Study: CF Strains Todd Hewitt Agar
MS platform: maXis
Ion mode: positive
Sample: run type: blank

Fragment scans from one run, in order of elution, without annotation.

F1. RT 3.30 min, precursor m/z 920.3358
mz,Relative
748.069,100
766.923,93
789.967,90
811.914,84
587.827,83
814.777,79
671.772,78
663.784,76
790.962,74
724.343,72
80.951,71
804.888,71
592.047,69
705.052,69
489.895,67
790.850,67
663.840,64
674.851,59
721.926,57
730.863,57
718.901,55
733.903,55

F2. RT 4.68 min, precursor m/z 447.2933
mz,Relative
447.291,100
277.955,11
285.986,10
225.962,10
102.057,10
311.941,10
365.783,10
247.005,9
355.995,9
106.089,8
120.967,8
313.204,8
361.935,8
164.982,8
134.999,8
229.015,8
256.970,8
287.022,8
445.284,8
235.132,7
247.070,7
241.073,7

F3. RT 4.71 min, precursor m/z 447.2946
mz,Relative
447.293,100
177.933,22
281.967,21
269.996,20
210.916,17
184.997,17
319.061,17
228.216,16
268.965,15
177.009,15
223.133,15
286.004,14
277.038,14
262.024,14
299.183,14
273.000,14
438.936,13
270.892,13
284.084,13
163.902,13
268.173,13
445.520,12

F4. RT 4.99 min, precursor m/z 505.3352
mz,Relative
505.334,100
149.009,15
153.003,14
388.441,14
240.996,13
271.022,12
115.037,12
383.925,11
122.075,11
226.818,11
312.939,11
470.795,11
292.990,10
324.956,10
323.167,10
110.976,10
132.992,10
297.366,10
409.942,10
243.006,9
208.762,9
324.992,9

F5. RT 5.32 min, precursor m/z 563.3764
mz,Relative
563.380,100
149.009,9
398.017,9
374.915,8
386.911,8
353.973,7
399.100,7
524.548,7
526.389,7
151.010,7
249.081,7
462.222,6
334.962,6
305.960,6
473.176,6
155.123,5
414.160,5
561.236,5
317.160,5
515.012,5
413.780,5
472.126,5

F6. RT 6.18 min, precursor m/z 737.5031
mz,Relative
737.503,100
487.962,15
517.013,15
176.064,14
151.007,14
394.961,12
687.992,12
185.795,11
248.050,11
360.152,11
175.136,11
630.118,11
223.053,10
247.080,10
490.966,10
545.896,10
563.513,10
501.420,10
453.201,10
237.063,10
645.965,10
175.036,9

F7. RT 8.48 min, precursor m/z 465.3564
mz,Relative
465.357,100
353.228,18
132.992,16
271.936,15
267.184,15
123.119,14
157.112,14
449.257,14
121.107,13
354.265,13
134.844,12
173.030,12
102.093,11
448.226,11
379.192,11
184.886,11
163.149,11
278.964,11
390.313,11
161.016,10
281.049,10
242.942,10

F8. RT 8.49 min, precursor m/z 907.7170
mz,Relative
465.359,100
466.362,84
467.355,15
497.045,15
161.021,14
327.042,13
524.302,12
326.277,12
369.244,12
176.063,11
243.943,11
578.223,11
630.038,11
587.954,11
175.170,10
311.012,10
312.036,10
772.179,10
325.269,10
422.810,10
436.830,10
437.803,10

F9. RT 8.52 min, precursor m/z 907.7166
mz,Relative
465.355,100
466.363,44
248.855,11
429.103,11
204.138,9
586.907,9
216.873,9
457.813,8
478.975,8
567.020,8
561.938,8
467.364,8
470.142,8
206.142,7
505.314,7
581.943,7
315.293,7
905.007,7
649.744,7
738.990,7
810.530,7
138.907,7

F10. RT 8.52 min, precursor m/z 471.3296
mz,Relative
471.330,100
175.012,15
345.182,15
218.078,15
191.105,14
307.108,13
176.065,12
301.145,12
363.172,12
298.924,12
190.085,11
469.313,10
209.023,10
385.278,10
246.964,10
251.039,9
358.351,9
341.220,9
218.859,8
392.082,8
469.374,6

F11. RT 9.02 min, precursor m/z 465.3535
mz,Relative
465.352,100
182.815,9
311.091,8
83.089,8
167.069,8
184.891,8
353.228,8
382.337,8
129.107,8
354.241,7
239.058,7
463.294,7
299.140,7
381.241,6
170.056,6
391.376,6
462.404,6
194.966,5
198.961,5
269.959,5
355.229,5
463.366,5

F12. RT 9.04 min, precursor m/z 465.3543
mz,Relative
465.358,100
353.231,20
353.280,8
184.889,7
184.948,7
160.098,7
140.067,6
184.208,6
225.884,6
463.285,6
199.969,5
354.241,5
131.044,5
403.112,5
175.033,4
300.962,4
406.228,4
355.237,4

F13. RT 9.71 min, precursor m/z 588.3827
mz,Relative
588.386,100
157.122,41
99.079,31
235.162,28
122.099,27
175.033,26
418.988,25
314.834,24
459.349,24
585.587,24
284.814,23
293.709,22
460.325,22
302.786,21
553.445,21
157.080,21
254.988,20
334.227,20
162.905,20
247.201,20
336.794,19
445.342,19

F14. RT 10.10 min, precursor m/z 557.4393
mz,Relative
557.441,100
555.432,20
175.146,15
457.345,14
284.812,14
162.013,13
342.774,13
107.968,13
161.129,13
82.947,12
536.360,12
435.149,11
440.252,11
444.115,11
83.084,11
205.105,11
182.894,10
184.886,10
273.078,10
250.938,10
219.180,9
176.058,9

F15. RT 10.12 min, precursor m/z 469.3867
mz,Relative
469.388,100
466.359,15
118.083,11
199.962,11
184.899,11
154.080,10
156.140,10
467.215,10
301.139,10
110.017,9
355.081,9
155.125,8
427.331,8
184.975,8
259.087,8
326.112,8
279.266,8
390.309,8
160.907,8
184.888,7
244.935,7
283.926,7

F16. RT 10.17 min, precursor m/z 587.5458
mz,Relative
587.549,100
190.021,14
545.443,14
565.882,14
444.314,13
531.480,13
344.768,13
242.844,12
268.817,12
585.475,12
200.129,12
250.991,12
334.150,12
147.013,11
556.943,11
226.961,11
383.905,11
421.346,11
550.128,11
181.951,10
390.382,10
127.857,10

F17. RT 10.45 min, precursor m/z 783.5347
mz,Relative
229.144,100
87.044,90
783.545,62
261.164,58
203.126,54
319.208,50
117.096,43
339.682,43
99.087,43
160.146,38
204.131,37
258.162,37
190.907,36
200.120,36
140.067,35
295.066,35
255.159,34
287.186,34
175.130,33
447.118,32
175.048,32
302.854,32

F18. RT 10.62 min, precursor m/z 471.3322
mz,Relative
471.329,100
469.390,27
408.821,19
178.026,16
90.988,16
268.824,16
171.079,15
336.361,15
200.873,14
213.113,14
468.418,14
176.068,12
333.146,12
350.101,12
381.266,12
197.951,12
375.154,12
425.291,11
177.072,11
198.996,11
318.783,11
432.342,11

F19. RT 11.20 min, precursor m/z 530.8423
mz,Relative
226.952,100
158.966,51
226.884,24
282.821,20
509.321,20
326.837,19
227.963,18
338.047,18
90.977,17
134.999,17
361.228,17
338.208,16
176.071,16
328.200,16
336.999,16
475.275,15
137.130,15
184.887,15
190.971,15
162.049,14
269.996,13
327.121,13

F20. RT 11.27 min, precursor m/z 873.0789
mz,Relative
873.078,100
200.120,62
870.600,48
203.127,47
229.141,47
287.185,43
87.047,41
157.120,39
258.170,30
175.036,23
279.188,22
649.415,22
115.082,21
230.141,21
538.946,21
117.091,21
255.942,21
869.500,21
281.183,21
158.120,20
566.812,20
870.494,20

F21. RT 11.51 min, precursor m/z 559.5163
mz,Relative
559.513,100
226.955,37
216.921,37
557.433,23
557.367,16
227.957,16
158.967,15
210.893,15
150.015,15
223.887,15
176.063,14
338.051,14
218.939,14
326.923,14
175.030,13
162.062,13
498.784,13
503.733,13
557.700,12
90.975,12
379.835,12
290.939,12

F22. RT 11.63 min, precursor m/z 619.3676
mz,Relative
619.366,100
176.068,28
617.429,26
201.017,22
177.114,21
90.979,20
551.329,20
561.321,19
216.921,19
282.284,18
242.288,18
461.367,18
345.223,17
617.464,17
175.033,17
349.280,17
174.046,16
286.982,16
418.159,16
84.051,15
162.050,14
255.179,14

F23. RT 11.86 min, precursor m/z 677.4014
mz,Relative
677.408,100
137.896,22
176.064,21
337.839,21
245.091,20
216.925,19
242.280,19
229.001,19
265.184,19
80.943,19
161.027,18
644.444,18
675.526,18
266.883,18
675.450,18
526.252,17
388.846,16
630.096,15
658.335,15
226.957,15
406.008,15
162.995,14

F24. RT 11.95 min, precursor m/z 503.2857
mz,Relative
503.282,100
162.053,31
252.879,21
457.272,17
320.863,16
135.002,15
360.288,15
176.063,14
184.892,14
298.970,14
327.186,14
413.037,14
284.151,13
457.334,13
137.135,13
195.092,13
404.069,13
230.039,13
399.034,13
118.972,13
375.216,12
459.308,12

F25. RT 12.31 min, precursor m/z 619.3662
mz,Relative
619.367,100
573.359,17
226.953,16
216.920,15
158.970,14
279.019,14
617.394,14
617.584,14
229.969,13
349.119,13
467.222,13
142.947,12
218.913,12
597.219,12
82.954,12
421.122,11
244.045,11
354.290,11
176.066,11
581.453,11
616.583,11
317.024,11

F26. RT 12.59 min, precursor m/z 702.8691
mz,Relative
226.953,100
362.930,27
229.007,21
592.359,15
698.971,15
328.000,14
158.967,14
90.977,14
193.046,14
481.394,14
430.160,13
296.947,13
502.821,13
199.170,13
376.774,13
410.847,13
439.983,13
242.283,12
500.385,12
230.987,12
240.248,12
481.290,12

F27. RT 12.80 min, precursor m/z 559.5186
mz,Relative
559.519,100
226.955,31
158.965,19
90.980,17
281.050,16
216.930,16
557.594,15
157.108,15
149.131,15
218.916,14
376.986,13
357.165,12
557.479,12
162.045,12
252.965,12
524.508,12
515.310,12
268.919,11
216.967,11
251.131,11
400.234,11
166.103,11

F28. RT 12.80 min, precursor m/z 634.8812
mz,Relative
226.951,100
158.966,28
216.920,21
496.936,18
216.964,18
631.468,17
180.993,15
435.399,15
463.296,15
298.024,14
362.936,14
228.959,14
264.993,14
294.928,14
631.436,14
401.002,13
87.044,13
464.992,12
175.955,12
500.945,12
227.955,12
294.863,12

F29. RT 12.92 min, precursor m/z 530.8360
mz,Relative
226.950,100
158.964,33
90.978,27
530.830,22
529.324,15
177.113,14
329.139,14
80.948,14
228.959,14
348.957,14
463.193,14
471.021,14
116.991,13
529.189,13
350.017,13
184.890,13
327.003,13
230.038,12
424.795,12
528.499,12
102.962,12
216.918,12

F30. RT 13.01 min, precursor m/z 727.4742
mz,Relative
685.436,100
226.950,63
686.446,42
727.464,24
352.899,19
158.959,17
524.808,16
252.987,16
725.484,15
250.879,15
524.116,15
705.792,15
488.788,14
311.230,14
329.246,14
436.943,14
687.440,14
656.018,13
231.135,13
264.187,13
362.923,13
420.882,13

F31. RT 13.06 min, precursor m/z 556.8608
mz,Relative
216.925,100
226.956,73
320.967,71
176.067,70
192.033,63
422.999,58
538.454,57
553.868,54
135.006,53
303.119,53
99.048,52
242.292,52
342.978,51
173.085,48
80.951,47
299.149,47
200.958,46
158.964,45
391.210,45
163.061,44
218.924,44
397.142,44

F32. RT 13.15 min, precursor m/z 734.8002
mz,Relative
226.953,100
591.526,24
430.916,19
394.783,19
362.922,17
242.282,17
494.902,16
96.932,16
191.092,15
252.878,15
142.038,15
162.047,14
260.943,14
131.035,14
200.951,14
242.842,14
379.913,14
218.921,14
216.922,13
190.924,13
257.943,13
208.891,13

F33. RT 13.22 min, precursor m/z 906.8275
mz,Relative
226.953,100
362.924,95
430.916,88
498.901,60
90.979,31
634.882,19
227.957,18
566.887,17
357.760,16
243.288,15
254.982,14
414.848,14
710.716,14
175.041,14
259.923,14
556.907,14
838.858,14
712.732,13
117.089,12
636.846,12
158.966,12
662.842,12

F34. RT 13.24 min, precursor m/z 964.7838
mz,Relative
226.954,100
420.883,30
284.911,24
556.864,21
430.919,20
312.043,19
158.966,18
627.799,18
556.831,17
692.870,16
812.815,16
234.173,16
218.912,15
795.694,15
228.961,15
624.864,15
90.975,14
558.868,14
489.904,14
785.627,14
176.042,13
216.928,13
